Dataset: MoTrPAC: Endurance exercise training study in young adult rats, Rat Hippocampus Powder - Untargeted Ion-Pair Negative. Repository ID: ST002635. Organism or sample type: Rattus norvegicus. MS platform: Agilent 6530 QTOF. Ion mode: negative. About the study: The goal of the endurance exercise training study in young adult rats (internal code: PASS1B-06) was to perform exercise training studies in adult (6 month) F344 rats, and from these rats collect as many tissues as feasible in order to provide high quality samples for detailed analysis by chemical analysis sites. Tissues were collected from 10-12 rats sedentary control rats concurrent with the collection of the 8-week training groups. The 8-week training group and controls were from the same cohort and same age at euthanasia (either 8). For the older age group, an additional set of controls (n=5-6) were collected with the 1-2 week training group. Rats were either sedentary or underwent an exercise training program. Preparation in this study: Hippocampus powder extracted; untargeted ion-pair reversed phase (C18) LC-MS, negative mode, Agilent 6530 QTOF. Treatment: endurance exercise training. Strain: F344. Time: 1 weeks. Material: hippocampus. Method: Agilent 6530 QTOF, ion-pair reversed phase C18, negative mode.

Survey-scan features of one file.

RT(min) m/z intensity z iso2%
15.65 462.299 6.0e4 1 5
15.65 547.277 1.8e4 1 -
15.65 632.254 1.0e4 1 8
15.65 717.232 9.8e3 1 10
15.65 124.985 9.3e3 - -
15.65 802.210 7.5e3 1 11
15.65 887.186 6.8e3 1 -
15.65 972.164 5.5e3 1 16
15.65 1142.119 4.5e3 1 -
15.65 1057.142 4.1e3 1 -
15.67 544.300 5.9e3 1 17
15.79 582.378 7.7e3 - -
15.80 586.355 5.7e3 - -
15.84 59.015 4.8e3 - -
15.85 389.300 4.3e3 - -
15.95 480.310 3.5e4 1 5
15.95 565.287 1.1e4 1 -
15.95 650.265 7.0e3 1 -
15.95 735.242 6.0e3 1 -
15.95 820.220 5.7e3 1 -
15.95 905.197 4.9e3 1 -
16.00 585.352 1.1e5 1 7
16.00 1193.692 4.2e3 1 -
16.02 582.378 7.6e4 1 6
16.02 670.330 2.0e4 1 10
16.02 840.285 1.7e4 1 10
16.02 755.307 1.2e4 1 9
16.02 1095.217 8.4e3 - -
16.02 667.356 7.3e3 1 14
16.02 1108.715 6.3e3 1 27
16.02 664.380 6.0e3 1 13
16.04 778.597 1.7e4 1 14
16.04 1010.240 1.0e4 1 13
16.05 255.233 1.3e5 1 2
16.05 511.473 2.4e4 1 8
16.05 533.456 2.0e4 1 5
16.05 337.236 1.6e4 1 -
16.05 340.211 1.5e4 1 4
16.05 925.263 1.4e4 1 11
16.05 422.214 6.9e3 1 -
16.07 1180.194 6.8e3 - -
16.07 419.240 5.6e3 1 -
16.10 611.369 4.5e3 1 -
16.17 559.471 4.1e3 1 -
16.19 281.249 7.2e4 1 3
16.19 563.505 1.3e4 1 13
16.19 585.486 1.2e4 1 11
16.19 331.264 1.1e4 1 -
16.19 448.229 4.9e3 1 -
16.20 366.226 1.5e4 1 -
16.20 363.252 1.5e4 1 -
16.27 464.315 1.5e4 1 6
16.27 549.292 5.4e3 1 -
16.27 719.247 4.0e3 1 -
16.35 911.764 6.4e3 - -
16.37 982.991 1.9e4 - -
16.37 996.742 7.0e3 - -
16.37 826.787 6.6e3 1 -
16.37 656.832 5.0e3 - -
16.39 1166.697 6.5e3 - -
16.42 741.810 5.7e3 - -
16.45 470.261 6.2e3 1 -
16.48 1081.719 6.7e3 - -
16.53 1062.019 8.5e3 2 -
16.55 978.595 2.3e4 1 22
16.55 915.599 1.3e4 1 29
16.72 822.594 4.5e3 - -
17.00 447.271 9.0e3 1 -
17.00 453.220 5.5e3 1 -
17.02 283.265 2.0e5 1 2
17.02 589.518 3.6e4 1 7
17.02 365.268 3.3e4 1 -
17.02 368.242 3.2e4 1 4
17.02 567.536 3.1e4 1 12
17.02 951.897 2.0e4 1 42
17.02 450.245 1.0e4 1 -
17.02 671.521 7.8e3 1 14
17.02 674.495 5.8e3 1 -
17.02 529.273 4.1e3 1 -
17.08 916.472 1.5e4 2 -
17.13 309.280 5.3e3 1 -
17.13 564.345 4.4e3 1 -
17.17 1063.028 2.3e4 2 -
17.17 1095.024 4.3e3 2 -
17.18 1074.018 1.1e4 2 -
17.18 1084.033 8.3e3 2 -
17.18 1116.510 5.4e3 2 -
17.37 59.015 4.3e3 - -
17.38 880.636 5.2e3 - -
17.40 789.612 1.2e4 - -
17.42 884.616 5.8e3 - -
17.43 823.614 6.4e3 - -
17.43 818.592 6.1e3 1 -
17.45 788.612 1.9e4 - -
17.47 764.555 1.4e4 1 -
17.47 729.645 8.2e3 - -
17.47 840.576 5.1e3 - -
17.48 804.638 8.6e3 - -
17.48 762.581 5.5e3 - -
17.48 652.597 4.1e3 - -
